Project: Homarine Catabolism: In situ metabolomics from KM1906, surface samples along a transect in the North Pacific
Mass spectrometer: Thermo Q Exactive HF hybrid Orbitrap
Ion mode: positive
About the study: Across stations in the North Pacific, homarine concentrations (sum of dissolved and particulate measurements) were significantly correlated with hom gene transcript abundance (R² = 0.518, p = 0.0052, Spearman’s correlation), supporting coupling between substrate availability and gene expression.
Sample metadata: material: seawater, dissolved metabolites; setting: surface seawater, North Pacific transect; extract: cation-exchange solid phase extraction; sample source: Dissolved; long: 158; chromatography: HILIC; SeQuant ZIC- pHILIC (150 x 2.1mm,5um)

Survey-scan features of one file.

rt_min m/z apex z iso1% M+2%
16.90 401.888 5.2e4 - - -
16.90 522.873 1.7e4 - - -
16.91 185.117 1.6e4 - - -
16.93 315.921 3.0e4 - - -
16.93 506.853 1.9e4 - - -
16.93 98.061 1.7e4 - - -
16.94 122.007 6.8e4 - - -
16.94 129.957 2.3e4 - - -
16.94 227.375 1.6e4 - - -
16.96 120.973 5.4e4 - - -
16.96 496.872 1.5e4 - - -
16.98 183.102 1.6e4 - - -
16.99 217.951 1.8e4 - - -
17.02 103.087 1.9e4 - - -
17.04 66.035 1.5e4 - - -
17.05 356.881 3.5e4 - - -
17.05 163.033 1.7e4 - - -
17.05 273.961 1.7e4 - - -
17.05 86.097 1.5e4 - - -
17.05 173.081 1.5e4 - - -
17.07 412.889 1.8e4 - - -
17.07 171.960 1.8e4 - - -
17.07 165.068 1.7e4 - - -
17.09 268.894 5.4e4 - - -
17.09 140.082 1.8e4 - - -
17.10 107.967 2.4e4 - - -
17.10 124.044 1.9e4 - - -
17.12 308.886 1.7e4 - - -
17.12 82.053 1.7e4 - - -
17.12 266.915 1.6e4 - - -
17.12 128.093 1.5e4 - - -
17.15 113.060 1.7e4 - - -
17.16 261.144 2.1e4 - - -
17.18 279.903 1.8e4 - - -
17.20 294.973 1.9e4 - - -
17.20 453.882 1.7e4 - - -
17.21 242.955 1.8e4 - - -
17.23 250.892 2.2e4 - - -
17.23 202.934 1.9e4 - - -
17.24 321.914 2.7e4 - - -
17.24 462.147 1.7e4 - - -
17.24 94.046 1.6e4 - - -
17.24 218.896 1.6e4 - - -
17.26 136.950 5.4e4 - - -
17.26 140.127 1.6e4 - - -
17.26 98.061 1.6e4 - - -
17.27 218.985 1.8e4 - - -
17.27 356.990 1.7e4 - - -
17.27 191.128 1.7e4 - - -
17.27 128.082 1.5e4 - - -
17.29 338.870 2.0e4 - - -
17.29 423.869 2.0e4 - - -
17.29 159.158 1.6e4 - - -
17.30 252.046 1.7e4 - - -
17.32 111.040 1.6e4 - - -
17.32 93.045 1.5e4 - - -
17.34 164.930 6.1e4 - - -
17.34 240.919 5.0e4 - - -
17.34 318.901 1.9e4 - - -
17.35 380.899 1.8e4 - - -
17.37 165.068 2.3e4 - - -
17.38 340.883 1.5e4 - - -
17.40 134.064 1.6e4 - - -
17.43 186.944 6.9e4 - - -
17.43 300.885 5.5e4 - - -
17.43 128.093 1.7e4 - - -
17.43 172.133 1.6e4 - - -
17.45 274.911 3.7e4 - - -
17.45 257.968 1.5e4 - - -
17.48 374.904 4.0e4 - - -
17.48 296.918 2.8e4 - - -
17.48 275.929 2.6e4 - - -
17.48 274.894 2.2e4 - - -
17.48 188.129 1.6e4 - - -
17.48 300.977 1.6e4 - - -
17.49 375.938 5.3e4 - - -
17.49 211.097 2.3e4 - - -
17.49 300.929 1.8e4 - - -
17.49 195.122 1.6e4 - - -
17.49 179.011 1.5e4 - - -
17.51 220.926 6.1e4 - - -
17.53 127.087 1.6e4 - - -
17.54 140.959 5.5e4 - - -
17.54 438.843 2.7e4 - - -
17.54 299.943 1.8e4 - - -
17.54 229.200 1.7e4 - - -
17.56 351.938 4.1e4 - - -
17.56 242.908 3.0e4 - - -
17.56 124.044 2.2e4 - - -
17.57 370.983 2.7e4 - - -
17.57 277.099 2.1e4 - - -
17.57 198.950 1.7e4 - - -
17.57 175.054 1.6e4 - - -
17.59 311.945 2.3e4 - - -
17.59 230.175 1.8e4 - - -
17.59 316.189 1.7e4 - - -
17.60 100.051 1.6e4 - - -
17.62 404.859 1.6e4 - - -
17.63 378.902 3.5e4 - - -
17.63 171.102 1.6e4 - - -
17.65 378.863 1.9e4 - - -
17.65 125.096 1.6e4 - - -
17.67 452.882 7.2e4 - - -
17.67 418.894 3.6e4 - - -
17.67 536.864 2.3e4 - - -
17.67 381.881 1.6e4 - - -
17.67 99.075 1.5e4 - - -
17.68 89.108 5.0e4 - - -
17.68 147.113 3.0e4 - - -
17.68 230.917 2.2e4 - - -
17.68 208.935 2.1e4 - - -
17.68 226.937 2.0e4 - - -
17.68 340.349 1.7e4 - - -
17.68 178.123 1.5e4 - - -
17.71 178.986 2.4e4 - - -
17.71 143.011 1.6e4 - - -
17.71 111.081 1.6e4 - - -
17.73 256.984 2.4e4 - - -
17.73 170.154 1.7e4 - - -
17.74 274.995 1.8e4 - - -
17.74 140.082 1.6e4 - - -
17.79 82.015 1.7e4 - - -
17.82 91.051 2.1e4 - - -
17.84 80.050 8.2e4 - - -
17.84 97.040 7.8e4 - - -
17.84 96.056 7.6e4 - - -
17.84 120.056 6.6e4 - - -
17.84 96.045 6.4e4 - - -
17.84 85.052 4.9e4 - - -
17.84 69.046 4.6e4 - - -
17.84 123.056 4.6e4 - - -
17.84 77.039 4.2e4 - - -
17.84 159.023 3.6e4 - - -
17.84 130.087 3.6e4 - - -
17.84 137.057 3.5e4 - - -
17.84 86.097 3.4e4 - - -
17.84 97.051 3.3e4 - - -
17.84 107.061 2.9e4 - - -
17.84 106.066 2.6e4 - - -
17.84 302.991 2.3e4 - - -
17.84 134.064 1.9e4 - - -
17.84 334.090 1.7e4 - - -
17.84 120.081 1.7e4 - - -
17.84 329.928 1.6e4 - - -
17.84 84.045 1.5e4 - - -
17.85 300.844 7.5e4 - - -
17.85 84.056 4.4e4 - - -
17.85 603.744 3.2e4 - - -
17.85 480.818 2.8e4 - - -
17.85 135.067 2.2e4 - - -
17.85 127.087 2.0e4 - - -
17.85 148.112 1.9e4 - - -
17.85 153.077 1.9e4 - - -
17.85 98.061 1.8e4 - - -
17.85 144.081 1.7e4 - - -
17.85 105.070 1.6e4 - - -
17.87 341.862 5.5e4 - - -
17.87 624.729 3.6e4 - - -
17.87 516.864 3.2e4 - - -
17.87 108.045 1.5e4 - - -
17.88 240.143 2.3e4 - - -
17.88 557.762 2.0e4 - - -
17.88 314.147 1.8e4 - - -
17.88 115.076 1.8e4 - - -
17.88 72.045 1.6e4 - - -
17.90 781.696 5.6e4 - - -
17.90 298.960 3.9e4 - - -
17.90 423.915 2.5e4 - - -
17.90 352.937 2.4e4 - - -
17.90 579.781 2.4e4 - - -
17.90 347.867 2.1e4 - - -
17.90 84.081 2.0e4 - - -
17.90 103.087 1.9e4 - - -
17.90 122.060 1.6e4 - - -
17.90 213.078 1.6e4 - - -
17.90 99.075 1.5e4 - - -
17.90 148.040 1.5e4 - - -
17.91 382.889 7.7e4 - - -
17.91 798.722 6.3e4 - - -
17.91 771.785 4.6e4 - - -
17.91 592.837 4.4e4 - - -
17.91 319.880 4.3e4 - - -
17.91 581.762 3.3e4 - - -
17.91 562.720 3.2e4 - - -
17.91 759.714 3.1e4 - - -
17.91 786.651 2.7e4 - - -
17.91 303.903 2.6e4 - - -
17.91 404.871 2.5e4 - - -
17.91 258.930 2.3e4 - - -
17.91 540.740 2.2e4 - - -
17.91 420.333 2.1e4 - - -
17.91 320.929 2.0e4 - - -
17.91 584.701 2.0e4 - - -
17.91 109.077 1.6e4 - - -
17.91 212.165 1.6e4 - - -
17.93 793.767 6.4e4 - - -
17.93 754.759 5.4e4 - - -
17.93 495.849 5.0e4 - - -
17.93 803.678 4.7e4 - - -
17.93 490.894 4.6e4 - - -
